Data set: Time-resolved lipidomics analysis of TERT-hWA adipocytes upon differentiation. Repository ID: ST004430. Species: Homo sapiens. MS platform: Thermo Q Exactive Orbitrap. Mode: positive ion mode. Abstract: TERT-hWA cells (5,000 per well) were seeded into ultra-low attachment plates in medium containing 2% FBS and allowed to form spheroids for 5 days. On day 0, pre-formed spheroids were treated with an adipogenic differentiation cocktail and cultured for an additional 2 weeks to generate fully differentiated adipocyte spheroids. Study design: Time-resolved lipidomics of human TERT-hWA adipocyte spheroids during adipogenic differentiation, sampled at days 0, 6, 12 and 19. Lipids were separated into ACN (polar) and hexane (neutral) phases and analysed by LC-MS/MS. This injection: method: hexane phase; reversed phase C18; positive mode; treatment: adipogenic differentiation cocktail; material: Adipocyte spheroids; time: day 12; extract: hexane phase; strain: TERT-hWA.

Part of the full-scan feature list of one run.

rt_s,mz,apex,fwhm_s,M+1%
591,281.1733,5.4e4,288,-
591,611.4659,5.0e4,37,-
591,544.8939,2.5e4,27,-
594,539.4081,2.2e5,37,41
594,330.3006,3.5e4,183,-
594,375.0668,2.7e4,32,-
596,517.4262,2.0e5,37,38
596,562.4841,1.8e5,40,38
596,596.4897,1.1e5,19,43
596,601.4445,8.4e4,21,-
596,580.4945,7.6e4,16,-
596,460.4732,7.1e4,16,-
596,555.3820,6.0e4,37,42
596,624.5210,5.7e4,27,-
596,703.5473,3.8e4,21,-
596,310.2011,3.1e4,27,-
596,260.1940,2.5e4,48,-
596,567.8919,2.3e4,16,-
599,1070.6519,2.6e5,11,78
599,513.3011,1.6e5,11,-
599,558.3587,1.5e5,11,-
599,1047.5760,1.5e5,11,-
599,692.4813,1.5e5,13,43
599,1063.5502,1.3e5,11,-
599,647.4236,8.5e4,21,55
599,664.4505,6.7e4,13,-
599,411.1725,3.7e4,228,-
599,360.3628,3.5e4,16,-
599,352.2335,3.4e4,212,-
599,479.3943,3.3e4,13,-
599,391.1077,2.8e4,62,-
599,830.8090,2.2e4,30,-
602,999.2911,2.6e5,11,84
602,998.2904,2.5e5,13,-
602,742.7630,3.7e4,141,-
604,384.2081,5.0e4,252,-
604,709.5816,3.8e4,16,-
604,258.2068,3.7e4,181,-
604,370.1294,3.6e4,170,-
604,520.4388,3.3e4,24,-
604,434.7810,3.3e4,45,-
604,288.9556,3.3e4,133,-
604,399.1786,3.2e4,162,-
604,313.2355,3.0e4,62,-
604,480.1587,2.7e4,48,-
607,569.3996,7.7e4,38,46
607,713.5334,7.0e4,21,-
607,541.4509,3.2e4,167,-
607,349.0605,3.2e4,133,-
610,531.4867,1.9e5,16,36
610,808.5519,1.7e5,19,56
610,836.5833,1.1e5,16,58
610,336.1290,6.4e4,285,-
610,519.4394,5.6e4,43,-
612,554.5629,2.1e5,16,36
612,309.2039,5.5e4,183,-
612,542.5151,3.9e4,32,-
612,791.4937,3.4e4,11,-
612,256.8508,3.2e4,19,-
612,553.3928,2.8e4,22,-
612,385.1542,2.7e4,35,-
615,616.4370,4.3e5,13,45
615,553.4236,4.0e5,35,37
615,588.4058,2.7e5,11,41
615,672.4998,7.5e4,11,48
615,425.2154,6.5e4,244,-
615,626.8453,5.7e4,290,-
615,299.1469,4.6e4,202,-
615,267.1207,3.7e4,133,-
615,429.2615,3.6e4,183,-
615,786.6108,2.9e4,11,-
615,519.3608,2.6e4,24,-
618,635.4445,9.6e4,11,-
618,714.5832,7.9e4,11,-
618,263.0818,4.8e4,290,-
618,476.9063,3.8e4,175,-
618,271.1156,3.8e4,167,-
618,285.1312,3.0e4,119,-
620,376.3959,3.2e5,14,32
620,393.3155,3.2e5,11,35
620,337.2528,1.1e5,11,-
620,392.3064,7.7e4,11,-
620,736.6093,6.5e4,35,48
620,700.5680,6.5e4,11,-
620,514.4838,5.1e4,32,-
620,562.5411,4.6e4,19,-
620,269.1363,4.0e4,178,-
620,414.3131,4.0e4,173,-
620,820.7781,3.4e4,56,-
623,492.4421,3.5e5,13,37
623,497.3973,3.3e5,13,42
623,369.3519,3.0e5,13,31
623,576.4996,2.8e5,35,43
623,490.4264,2.3e5,16,38
623,518.4577,1.6e5,13,30
623,696.5782,6.2e4,11,-
623,548.5050,5.0e4,40,-
623,472.4368,3.3e4,27,-
623,719.8549,3.1e4,37,-
623,352.2484,3.1e4,162,-
